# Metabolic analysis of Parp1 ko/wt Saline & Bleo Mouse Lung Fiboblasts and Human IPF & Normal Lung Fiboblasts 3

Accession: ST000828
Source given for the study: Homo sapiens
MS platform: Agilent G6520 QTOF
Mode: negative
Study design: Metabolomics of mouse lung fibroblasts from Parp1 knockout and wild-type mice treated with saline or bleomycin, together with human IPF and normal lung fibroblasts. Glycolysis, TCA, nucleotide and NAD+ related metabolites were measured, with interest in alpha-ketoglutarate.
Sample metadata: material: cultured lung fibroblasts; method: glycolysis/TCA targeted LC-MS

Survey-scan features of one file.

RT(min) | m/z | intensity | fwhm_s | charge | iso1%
32.02 | 314.905 | 5.3e2 | 19 | - | -
32.04 | 234.003 | 4.9e2 | 9 | - | -
32.04 | 233.920 | 4.8e2 | 8 | - | -
32.06 | 271.157 | 5.7e2 | 25 | - | -
32.06 | 262.064 | 5.7e2 | 29 | - | -
32.06 | 332.910 | 5.7e2 | 6 | - | -
32.06 | 257.927 | 5.5e2 | 9 | - | -
32.07 | 248.040 | 1.1e3 | 13 | - | -
32.07 | 263.053 | 9.8e2 | 23 | - | -
32.07 | 225.079 | 6.2e2 | 23 | - | -
32.07 | 481.964 | 5.4e2 | 22 | - | -
32.09 | 176.987 | 8.1e2 | 29 | - | -
32.09 | 469.940 | 4.7e2 | 21 | - | -
32.11 | 174.988 | 7.1e2 | 19 | - | -
32.11 | 357.928 | 5.8e2 | 11 | - | -
32.11 | 866.999 | 5.7e2 | 76 | - | -
32.11 | 984.976 | 5.2e2 | 7 | - | -
32.11 | 882.022 | 4.9e2 | 52 | - | -
32.12 | 293.174 | 7.5e2 | 9 | - | -
32.12 | 223.020 | 6.5e2 | 16 | - | -
32.12 | 274.048 | 6.3e2 | 13 | - | -
32.12 | 715.974 | 5.9e2 | 10 | - | -
32.12 | 260.921 | 5.6e2 | 4 | - | -
32.14 | 185.152 | 5.5e2 | 7 | - | -
32.14 | 242.175 | 5.0e2 | 13 | - | -
32.16 | 608.105 | 6.3e2 | 11 | - | -
32.16 | 272.883 | 6.0e2 | 12 | - | -
32.16 | 233.924 | 5.6e2 | 24 | - | -
32.16 | 259.921 | 4.5e2 | 10 | - | -
32.17 | 234.925 | 5.1e2 | 22 | - | -
32.17 | 279.232 | 5.0e2 | 28 | - | -
32.17 | 94.924 | 5.0e2 | 7 | - | -
32.19 | 130.086 | 1.0e3 | 8 | - | -
32.21 | 978.977 | 1.1e3 | 46 | - | -
32.21 | 121.034 | 8.5e2 | 24 | - | -
32.21 | 177.042 | 8.4e2 | 11 | - | -
32.21 | 305.016 | 8.2e2 | 19 | - | -
32.21 | 709.941 | 5.3e2 | 11 | - | -
32.21 | 187.096 | 4.7e2 | 13 | - | -
32.22 | 116.971 | 1.1e3 | 55 | - | -
